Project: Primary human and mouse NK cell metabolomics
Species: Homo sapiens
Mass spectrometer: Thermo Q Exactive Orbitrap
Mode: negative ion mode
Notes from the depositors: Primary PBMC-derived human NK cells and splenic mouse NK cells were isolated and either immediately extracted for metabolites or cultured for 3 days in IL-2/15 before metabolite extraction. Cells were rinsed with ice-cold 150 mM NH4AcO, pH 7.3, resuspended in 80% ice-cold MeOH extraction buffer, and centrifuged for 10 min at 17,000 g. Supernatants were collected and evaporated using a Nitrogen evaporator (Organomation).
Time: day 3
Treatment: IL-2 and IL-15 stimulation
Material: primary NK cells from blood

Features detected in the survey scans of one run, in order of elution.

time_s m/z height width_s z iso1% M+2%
115 381.201 8.4e4 15 - - -
115 227.127 4.0e4 23 - - -
115 245.102 3.9e4 19 - - -
115 269.102 3.7e4 16 - - -
115 899.615 3.5e4 16 - - -
115 871.649 3.5e4 16 - - -
119 102.054 1.5e5 16 - - -
119 173.117 9.0e4 19 - - -
119 238.126 7.6e4 19 - - -
119 183.101 6.5e4 19 - - -
119 227.091 5.3e4 48 - - -
119 169.085 4.7e4 16 - - -
122 195.809 1.9e5 33 - - -
122 199.803 1.2e5 22 - - -
122 173.080 1.1e5 10 - - -
122 199.060 8.0e4 19 - - -
122 185.080 7.3e4 19 - - -
122 187.060 7.2e4 29 - - -
122 139.075 6.9e4 13 - - -
122 127.075 6.3e4 49 - - -
122 215.091 6.2e4 13 - - -
122 201.075 6.2e4 26 - - -
122 170.080 6.0e4 13 - - -
122 125.059 5.5e4 26 - - -
122 213.075 4.7e4 17 - - -
122 226.107 4.7e4 16 - - -
122 243.086 4.1e4 20 - - -
125 159.064 4.3e4 148 - - -
125 117.927 3.4e4 132 - - -
125 225.159 2.9e4 20 - - -
125 94.991 2.6e4 23 - - -
128 203.000 2.0e5 17 - - -
128 139.005 1.4e5 178 - - -
128 151.038 1.1e5 17 - - -
128 178.049 5.0e4 49 - - -
128 178.901 4.4e4 152 - - -
128 99.924 4.1e4 17 - - -
128 146.023 3.9e4 303 - - -
128 137.023 3.6e4 13 - - -
128 272.017 3.0e4 115 - - -
